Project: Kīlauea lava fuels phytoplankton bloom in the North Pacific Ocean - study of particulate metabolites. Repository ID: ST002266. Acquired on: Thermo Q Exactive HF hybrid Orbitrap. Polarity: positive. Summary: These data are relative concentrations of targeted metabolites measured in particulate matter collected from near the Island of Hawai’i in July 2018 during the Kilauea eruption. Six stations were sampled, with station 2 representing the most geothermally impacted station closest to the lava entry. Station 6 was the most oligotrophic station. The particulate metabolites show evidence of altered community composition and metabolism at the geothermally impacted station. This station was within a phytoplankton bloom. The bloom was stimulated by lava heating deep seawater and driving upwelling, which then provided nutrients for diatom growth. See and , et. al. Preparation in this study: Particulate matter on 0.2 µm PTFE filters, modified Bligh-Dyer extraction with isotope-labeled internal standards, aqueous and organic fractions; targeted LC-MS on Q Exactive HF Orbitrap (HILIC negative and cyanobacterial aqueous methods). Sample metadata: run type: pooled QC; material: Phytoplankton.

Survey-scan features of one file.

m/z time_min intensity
103.5512 0.60 5.8e5
196.0389 0.61 9.7e5
491.8639 0.61 9.7e5
351.9118 0.61 9.1e5
139.4867 0.61 8.8e5
176.0273 0.61 8.7e5
210.4628 0.61 8.5e5
303.4509 0.61 8.4e5
178.0150 0.61 8.3e5
295.4621 0.61 8.3e5
188.0619 0.61 8.1e5
372.2507 0.61 7.7e5
425.8777 0.61 7.7e5
308.4300 0.61 7.4e5
120.9759 0.61 6.0e5
260.9880 0.61 5.8e5
372.8992 0.61 9.6e5
221.9574 0.61 9.4e5
225.4587 0.61 9.4e5
412.5624 0.61 9.2e5
432.8679 0.61 8.9e5
491.3633 0.61 8.9e5
300.4412 0.61 8.8e5
366.4274 0.61 8.7e5
292.4174 0.61 8.5e5
181.9789 0.61 8.4e5
173.4971 0.61 7.8e5
263.9338 0.61 7.5e5
381.9046 0.61 7.5e5
128.4950 0.61 5.8e5
186.4971 0.61 5.6e5
375.3888 0.61 5.4e5
284.4284 0.62 9.3e5
241.4542 0.62 8.9e5
298.9334 0.62 8.8e5
164.4918 0.62 8.8e5
454.3800 0.62 8.1e5
291.4449 0.62 7.9e5
242.4710 0.62 7.8e5
324.2660 0.62 7.0e5
